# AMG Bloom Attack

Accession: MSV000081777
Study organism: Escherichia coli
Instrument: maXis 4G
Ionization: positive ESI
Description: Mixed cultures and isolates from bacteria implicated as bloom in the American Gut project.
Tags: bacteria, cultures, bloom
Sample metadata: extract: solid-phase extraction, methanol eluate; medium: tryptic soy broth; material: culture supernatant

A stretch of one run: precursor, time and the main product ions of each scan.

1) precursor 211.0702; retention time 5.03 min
86.067 20
88.919 1
98.024 8
111.990 1
114.049 7
150.984 1
154.022 4
155.100 5
156.105 1
166.066 2
166.965 2
183.084 4
184.087 3
185.006 1
192.031 1
194.047 1
198.876 1
211.071 100

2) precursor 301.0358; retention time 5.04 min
96.047 9
103.038 4
107.025 6
127.109 9
142.089 8
154.890 7
203.080 6
243.948 4
245.958 6
256.954 5
268.954 5
277.018 4
279.975 4
284.979 14
285.023 5
294.958 5
296.917 4
301.034 100

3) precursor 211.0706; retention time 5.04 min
84.925 3
86.065 13
98.026 7
113.064 1
114.032 1
137.944 2
138.080 9
140.091 1
152.999 2
154.017 4
155.029 2
155.099 2
157.044 1
183.083 8
184.079 3
194.047 1
209.051 2
211.069 100

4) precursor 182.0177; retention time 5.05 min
84.930 7
99.013 8
109.008 10
112.026 8
121.042 10
123.051 8
132.998 9
136.066 9
144.936 12
153.085 33
155.060 20
155.918 8
161.913 10
163.084 8
164.016 14
166.013 12
169.974 10
182.015 100

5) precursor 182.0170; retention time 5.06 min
81.040 9
97.039 12
97.938 9
98.969 11
122.989 8
127.082 10
135.045 17
153.048 15
153.087 18
155.071 9
159.911 9
163.044 9
164.017 21
165.050 10
166.966 9
169.000 15
179.009 10
182.016 100

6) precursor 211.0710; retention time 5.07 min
86.065 15
87.067 1
98.025 10
99.029 2
108.998 1
114.052 2
125.027 1
127.040 4
138.062 1
138.083 3
153.013 1
154.021 4
155.099 2
156.096 1
183.083 5
185.102 1
189.019 2
211.071 100

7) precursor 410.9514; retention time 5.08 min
112.990 2
118.042 2
118.950 3
130.947 2
141.927 2
142.970 2
160.884 2
186.925 2
197.070 2
224.969 3
226.958 2
231.016 2
231.961 2
256.934 2
299.946 2
300.962 2
329.899 2
410.951 100

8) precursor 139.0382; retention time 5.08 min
109.036 21
111.047 13
119.999 4
120.022 13
121.033 62
122.036 11
132.999 11
139.037 100

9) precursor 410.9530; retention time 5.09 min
167.015 1
168.993 1
208.916 1
208.956 1
211.918 1
215.061 1
222.999 1
223.982 1
224.977 1
225.959 1
226.964 2
253.033 1
299.965 1
301.959 1
316.980 1
342.925 1
357.951 1
410.953 100

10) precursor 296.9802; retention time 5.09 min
91.024 18
180.002 18
195.017 14
208.938 20
224.966 52
226.942 53
227.935 20
228.923 29
257.173 17
264.925 28
266.908 97
267.908 18
268.909 16
280.954 50
280.989 21
282.933 100
283.930 18
284.911 18

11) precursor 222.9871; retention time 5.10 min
119.028 16
134.050 12
148.939 13
150.965 14
168.976 29
170.956 16
190.935 96
191.932 17
193.926 26
195.079 18
196.906 14
198.891 25
206.831 18
206.958 55
208.943 100
214.966 18
216.891 15
219.916 17

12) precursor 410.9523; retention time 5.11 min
136.871 1
148.010 1
185.067 1
208.956 1
224.968 1
225.963 1
226.961 1
241.040 1
270.215 1
286.930 1
312.984 1
317.085 1
319.017 1
354.057 1
370.001 1
373.077 1
408.954 1
410.952 100

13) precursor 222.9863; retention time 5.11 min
84.920 17
102.022 15
107.042 15
110.014 17
150.900 19
151.967 13
163.922 14
168.977 16
177.009 19
181.011 16
182.929 15
190.940 16
197.934 17
198.919 15
206.964 23
208.938 72
214.909 14
222.987 100

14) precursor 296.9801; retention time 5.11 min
79.020 28
84.051 29
116.909 23
128.010 25
178.904 28
190.948 60
196.949 26
204.944 43
209.949 23
218.947 32
224.967 68
226.945 35
228.925 48
257.168 25
266.910 100
273.078 22
280.950 35
282.930 95

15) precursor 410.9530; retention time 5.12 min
86.064 6
194.009 4
195.934 4
197.063 4
199.932 4
202.982 4
212.931 4
213.077 4
233.047 5
234.871 3
240.779 4
267.989 5
305.030 7
320.001 4
384.030 5
394.004 7
407.013 4
410.951 100

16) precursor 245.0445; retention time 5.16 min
81.006 12
103.019 10
114.028 15
116.926 10
120.038 62
144.031 10
148.906 11
153.015 11
154.022 16
165.034 12
188.012 15
206.953 11
219.074 13
221.038 17
221.076 18
236.016 20
240.876 11
245.044 100

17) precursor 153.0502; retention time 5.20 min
82.035 8
110.012 5
111.002 7
115.962 8
121.029 6
123.049 29
135.045 8
135.878 7
139.943 7
139.994 8
153.052 100

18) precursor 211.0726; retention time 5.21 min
82.901 1
86.067 18
98.028 3
99.033 1
114.052 4
133.056 2
138.078 3
153.017 4
154.022 11
155.031 2
155.101 2
157.982 3
166.068 1
180.020 2
183.087 7
187.014 2
205.074 1
211.072 100

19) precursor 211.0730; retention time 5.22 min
83.015 2
86.066 15
98.024 4
114.053 9
127.043 2
138.078 3
144.946 2
153.014 2
154.022 3
155.103 1
165.016 2
165.046 1
166.067 1
167.098 1
183.091 5
186.898 2
209.057 1
211.074 100

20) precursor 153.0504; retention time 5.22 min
81.016 6
89.987 8
107.016 8
110.936 8
123.050 32
124.057 7
125.066 8
128.943 5
135.046 47
137.997 11
153.050 100

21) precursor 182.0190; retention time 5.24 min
85.046 11
97.039 18
101.916 12
107.012 16
114.940 11
115.017 14
122.041 12
130.009 13
135.023 14
135.047 17
153.085 12
155.068 29
156.012 20
163.007 12
164.013 19
165.049 12
174.921 14
182.022 100

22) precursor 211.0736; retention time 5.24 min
86.067 10
98.025 8
99.031 1
109.986 2
114.051 7
116.944 1
125.944 1
128.017 2
138.082 9
154.019 6
155.026 1
155.088 1
155.106 3
183.087 13
184.988 2
194.051 1
211.073 100

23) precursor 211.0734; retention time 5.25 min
86.067 11
89.029 1
93.043 1
98.028 6
114.054 1
116.944 1
126.012 1
138.025 1
138.086 2
140.100 1
154.021 3
155.015 1
155.102 3
167.989 1
168.078 1
177.051 1
183.087 4
211.074 100

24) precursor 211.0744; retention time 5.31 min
86.067 21
98.027 8
113.030 2
114.052 4
121.032 1
127.045 3
138.081 10
151.928 1
153.017 2
154.020 5
155.103 3
166.064 2
175.977 1
183.087 10
189.026 2
193.070 2
193.999 2
211.074 100

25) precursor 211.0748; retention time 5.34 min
81.007 1
86.066 14
98.026 5
106.982 1
114.051 2
126.037 1
128.047 1
132.982 1
138.081 2
153.022 2
154.021 10
154.981 1
155.106 2
159.963 1
166.069 2
168.091 2
183.089 5
211.075 100

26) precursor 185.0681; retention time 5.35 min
86.066 15
86.091 11
114.051 20
114.923 17
115.923 9
118.908 18
131.989 11
132.923 13
139.032 14
139.941 12
154.944 16
156.928 13
157.081 23
161.955 18
163.916 13
170.010 13
173.019 11
185.067 100

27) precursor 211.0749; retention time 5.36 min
84.927 2
86.067 21
90.872 1
98.026 9
99.031 1
109.040 1
111.993 2
114.053 5
137.034 1
138.077 1
148.964 1
153.014 1
154.025 5
157.013 2
183.087 9
185.107 2
195.056 2
211.075 100

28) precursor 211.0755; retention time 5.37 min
82.039 1
86.068 11
87.071 1
98.025 8
99.030 1
111.992 2
114.053 2
127.048 1
138.085 1
154.024 3
154.995 1
155.028 2
156.031 1
168.889 1
183.090 6
184.090 1
185.109 2
211.075 100

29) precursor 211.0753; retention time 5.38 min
86.067 15
87.072 3
98.028 7
100.949 1
114.052 2
115.058 2
137.020 2
138.083 6
154.023 4
155.028 2
155.108 1
156.108 2
171.048 2
183.088 7
185.097 3
194.051 3
195.041 1
211.075 100

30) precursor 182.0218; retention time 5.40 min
74.949 14
85.048 10
86.065 10
97.041 8
110.024 11
122.044 9
126.009 10
127.080 7
141.906 10
145.027 12
153.093 8
155.070 9
155.944 12
161.021 11
163.034 13
164.018 12
164.037 10
182.021 100

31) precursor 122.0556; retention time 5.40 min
87.993 11
105.034 100

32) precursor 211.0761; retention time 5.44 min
81.043 1
86.069 9
98.027 10
114.054 3
125.028 1
138.084 5
153.012 1
154.023 6
155.104 1
156.087 1
156.108 2
161.959 1
182.043 1
183.091 6
185.106 1
187.947 1
198.968 1
211.076 100

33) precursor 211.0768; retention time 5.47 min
86.068 15
98.026 5
114.053 3
122.060 2
125.028 1
126.041 1
130.954 2
132.023 1
137.027 1
138.083 4
150.007 1
151.063 1
154.026 3
165.038 1
166.047 1
183.090 7
198.067 2
211.077 100

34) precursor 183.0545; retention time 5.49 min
86.066 51
100.078 40
112.075 82
118.017 38
122.047 67
123.053 47
134.952 44
137.075 56
140.026 69
140.058 42
155.012 49
155.068 82
156.021 89
156.085 36
161.957 42
162.000 64
164.019 100
165.055 51

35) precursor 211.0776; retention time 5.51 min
86.068 13
87.066 1
98.028 13
111.007 1
112.997 1
114.057 2
125.028 3
125.940 4
138.086 3
140.101 2
154.024 4
155.109 2
156.087 3
162.974 2
183.090 10
187.012 1
194.058 2
211.078 100

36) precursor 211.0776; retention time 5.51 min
86.069 11
87.076 1
98.027 3
99.028 1
114.055 2
123.038 1
127.045 2
133.036 1
138.083 4
154.028 3
155.032 1
155.104 2
165.089 1
183.090 5
187.062 1
194.060 1
201.998 1
211.078 100

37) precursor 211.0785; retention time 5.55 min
86.069 13
98.029 6
98.959 1
100.959 1
111.992 2
114.055 4
120.996 1
138.083 3
152.910 1
153.021 1
154.020 2
154.042 2
155.104 1
183.048 1
183.094 6
192.932 1
194.063 1
211.079 100

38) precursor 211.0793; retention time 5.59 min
86.068 12
98.028 6
113.034 1
114.059 2
115.064 1
126.077 1
138.088 6
140.008 1
148.969 1
153.020 2
154.024 6
155.109 3
167.058 1
167.102 1
168.108 1
183.094 2
184.101 2
211.080 100

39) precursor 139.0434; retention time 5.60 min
80.922 12
98.029 5
109.039 7
111.019 5
111.057 5
121.002 7
121.037 12
123.016 5
139.043 100

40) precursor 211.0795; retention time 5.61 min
86.070 28
87.072 4
98.028 18
99.034 3
114.049 4
127.046 4
137.034 6
138.087 4
140.100 3
154.022 4
155.110 3
170.979 3
183.090 9
183.123 3
194.034 3
194.055 3
196.060 3
211.080 100

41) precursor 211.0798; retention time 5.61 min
86.068 10
87.063 1
98.029 4
114.056 1
115.060 1
122.020 1
124.075 1
127.005 1
136.034 1
138.012 1
154.025 2
158.949 1
170.944 1
183.093 3
185.113 1
189.008 1
194.924 1
211.080 100

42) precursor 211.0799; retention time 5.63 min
84.932 2
86.070 19
87.070 2
98.031 8
110.026 2
114.054 3
126.030 2
126.090 2
127.041 2
137.020 2
138.082 4
154.027 7
155.108 7
156.111 2
166.066 3
183.092 4
185.112 5
211.079 100

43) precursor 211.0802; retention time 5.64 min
86.069 14
97.033 1
98.029 6
114.057 4
114.132 1
115.058 2
127.040 3
135.052 2
138.030 1
138.085 2
154.024 9
155.100 2
156.084 2
157.984 1
167.075 1
183.093 8
193.029 1
211.080 100

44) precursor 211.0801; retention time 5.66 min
86.070 16
98.030 10
114.058 3
127.046 2
130.947 1
138.061 2
138.085 6
145.950 1
154.022 3
161.962 1
167.104 3
171.938 1
182.917 1
183.046 3
183.093 4
194.063 2
202.962 2
211.080 100

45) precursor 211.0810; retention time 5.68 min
86.069 14
87.075 2
98.029 5
110.025 1
114.057 5
118.011 1
138.066 1
138.085 5
140.100 1
153.019 2
154.025 7
155.108 3
166.072 3
183.097 5
184.099 2
187.004 2
195.104 1
211.081 100

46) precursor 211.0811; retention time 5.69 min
80.025 1
86.071 13
98.031 4
109.952 1
111.069 1
114.055 1
122.038 1
138.084 4
141.057 2
150.061 1
153.023 1
154.028 4
155.030 2
155.099 1
171.055 1
183.094 8
193.085 2
211.081 100

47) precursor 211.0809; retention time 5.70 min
74.986 2
86.070 14
87.072 1
98.029 6
110.042 1
114.057 6
117.020 1
127.048 3
138.089 3
140.095 3
154.025 12
155.108 2
175.910 2
183.095 11
189.028 2
190.078 2
200.000 1
211.081 100

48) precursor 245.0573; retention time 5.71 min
86.070 8
91.028 18
97.072 10
98.031 18
120.044 39
124.048 24
130.018 13
133.932 8
137.951 8
140.944 11
144.037 13
180.923 9
184.828 9
199.063 9
217.069 9
234.041 9
241.043 19
245.055 100

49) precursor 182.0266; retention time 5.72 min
118.030 5
121.039 7
123.008 12
127.085 9
135.043 6
138.045 10
140.063 6
141.022 6
153.016 11
153.095 10
153.117 8
155.068 9
164.021 22
169.007 8
182.030 100

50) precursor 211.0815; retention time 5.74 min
86.069 17
98.030 8
114.054 8
128.030 2
135.976 1
138.089 3
139.092 4
140.102 1
152.940 1
153.014 3
154.020 4
155.109 3
156.093 3
161.990 2
167.104 2
168.085 2
183.098 4
211.082 100

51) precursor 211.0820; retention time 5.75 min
86.070 13
98.031 6
114.043 2
114.058 4
125.034 1
137.054 2
138.088 6
148.068 1
154.027 2
155.111 1
156.029 2
165.084 1
167.108 1
180.234 1
183.095 5
184.099 2
195.027 2
211.081 100

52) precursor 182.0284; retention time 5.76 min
76.998 11
85.051 39
125.037 16
139.045 44
140.026 20
147.051 33
153.091 37
155.070 100
160.007 38
164.020 66
165.020 18
165.057 25
168.021 22

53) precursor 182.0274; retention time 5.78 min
80.027 11
96.051 6
97.043 8
110.040 8
123.055 7
127.010 9
138.025 14
139.010 11
139.949 10
140.912 11
141.025 9
150.942 10
152.065 5
153.095 35
155.064 6
166.012 9
176.916 6
182.029 100

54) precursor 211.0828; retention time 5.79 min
86.070 11
87.071 3
98.031 4
100.056 2
114.059 5
137.029 2
138.081 3
139.084 3
140.102 2
149.056 2
153.025 3
153.963 2
154.031 7
155.107 2
165.053 2
166.072 4
183.096 6
211.082 100

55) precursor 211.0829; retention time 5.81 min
82.990 1
85.941 1
86.069 13
86.109 2
97.010 1
98.034 4
127.044 1
137.017 1
138.084 10
140.099 1
143.953 1
153.019 4
154.028 5
155.036 2
155.111 3
183.095 4
189.026 2
211.084 100

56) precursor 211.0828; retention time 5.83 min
86.071 12
98.033 5
114.058 3
138.091 5
140.104 1
143.953 1
146.015 1
150.985 2
153.025 1
154.028 5
154.048 2
155.109 4
171.067 1
182.050 2
183.095 5
184.099 1
191.031 2
211.083 100

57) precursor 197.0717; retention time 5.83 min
98.032 4
113.036 1
124.079 4
125.038 1
141.097 2
143.925 1
143.961 1
148.975 1
151.078 1
154.028 8
155.025 1
161.911 2
167.899 1
169.084 11
170.086 2
178.055 1
180.067 2
197.072 100

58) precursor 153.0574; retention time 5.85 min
104.990 16
111.061 5
119.008 8
123.051 9
126.073 20
135.053 7
153.056 100

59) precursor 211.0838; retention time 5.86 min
86.070 16
98.031 3
99.037 2
110.028 3
114.057 6
115.045 2
138.086 4
153.022 1
154.026 6
155.111 5
157.988 2
167.030 1
171.066 3
182.972 2
183.096 12
185.065 2
209.072 1
211.084 100

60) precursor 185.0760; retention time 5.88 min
84.052 36
86.071 87
97.965 42
115.930 46
116.940 57
117.930 32
119.940 32
125.927 38
132.927 42
140.074 46
145.950 34
148.920 43
154.003 34
161.014 51
161.923 67
163.026 49
179.974 59
185.077 100

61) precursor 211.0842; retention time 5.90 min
86.071 11
98.032 6
99.034 3
107.039 1
113.039 1
114.059 1
115.021 2
136.057 1
138.086 2
154.027 3
155.025 2
155.111 1
165.010 1
183.096 5
184.103 3
185.112 1
207.941 1
211.084 100

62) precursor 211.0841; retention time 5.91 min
84.056 2
86.071 14
95.058 2
98.032 8
114.058 2
123.962 2
127.053 2
138.033 2
138.062 2
138.087 7
138.106 2
145.036 2
154.025 5
166.066 2
170.984 2
177.993 2
183.095 8
211.085 100

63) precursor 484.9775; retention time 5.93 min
190.948 1
208.956 1
223.000 2
224.001 1
224.979 2
225.980 1
226.973 2
227.979 1
250.972 1
282.957 1
284.946 1
296.999 1
298.980 1
299.001 1
299.981 1
300.976 2
301.967 1
484.976 100

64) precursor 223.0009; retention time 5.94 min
125.095 25
128.972 18
132.979 22
135.026 23
142.931 24
150.987 18
152.063 19
154.977 26
168.980 30
190.950 70
192.928 18
196.922 23
198.937 29
206.976 65
207.980 37
208.954 100
211.917 23
212.957 21

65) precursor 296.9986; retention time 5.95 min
146.016 16
148.046 16
180.971 14
204.954 15
210.835 15
222.964 35
224.977 48
248.919 16
264.919 18
264.945 26
266.087 21
266.925 26
272.977 14
274.991 20
280.962 33
282.955 100
290.998 14
295.081 32

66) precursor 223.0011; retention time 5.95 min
82.920 40
123.043 40
132.973 29
149.919 40
153.949 44
170.971 45
177.897 35
190.949 76
192.949 36
197.080 29
200.912 42
206.973 25
207.976 40
208.950 100
211.012 53
223.002 56

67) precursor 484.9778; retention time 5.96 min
106.019 1
152.979 1
183.173 1
187.986 1
197.071 1
206.973 1
223.002 3
224.991 1
226.970 2
263.038 1
287.936 1
298.992 1
299.976 1
300.975 3
354.115 1
360.900 1
373.996 1
484.976 100

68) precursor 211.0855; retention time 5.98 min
80.924 1
86.071 21
98.031 5
98.064 1
111.032 1
113.000 2
113.045 2
114.062 3
127.091 1
138.088 2
154.031 4
155.108 3
167.106 2
168.095 2
183.100 8
185.107 2
194.063 2
211.086 100

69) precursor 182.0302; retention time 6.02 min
83.023 9
97.047 8
98.996 9
109.044 13
110.036 16
123.931 11
135.050 8
136.063 10
137.023 11
138.055 17
139.044 11
155.075 11
158.935 10
164.024 58
165.035 10
165.052 10
169.011 14
182.031 100

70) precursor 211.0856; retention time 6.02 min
86.035 2
86.072 19
87.076 1
98.030 9
114.057 5
127.994 2
138.095 2
143.004 1
151.042 1
154.027 2
155.036 1
155.113 4
156.038 1
168.094 5
180.039 2
183.093 6
183.117 2
211.086 100

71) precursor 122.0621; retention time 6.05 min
79.028 22
105.040 100
122.060 5

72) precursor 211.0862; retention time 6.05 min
86.072 16
98.031 8
114.059 3
122.025 2
126.044 3
127.050 2
138.091 2
138.112 2
153.021 3
154.032 5
164.052 2
166.081 1
181.088 1
183.104 6
184.102 3
192.024 1
204.985 2
211.086 100

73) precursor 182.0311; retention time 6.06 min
106.953 6
113.006 7
113.078 9
121.040 6
123.058 6
127.088 8
132.016 10
135.045 8
138.029 22
149.004 7
153.098 18
155.080 32
158.929 7
164.027 29
165.024 6
182.032 100

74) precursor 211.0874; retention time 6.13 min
86.072 16
98.031 3
114.061 2
138.092 4
140.104 2
141.066 2
147.057 1
154.033 3
155.117 1
165.062 1
168.068 2
172.064 1
183.099 6
185.116 2
194.052 1
206.029 2
209.077 2
211.087 100
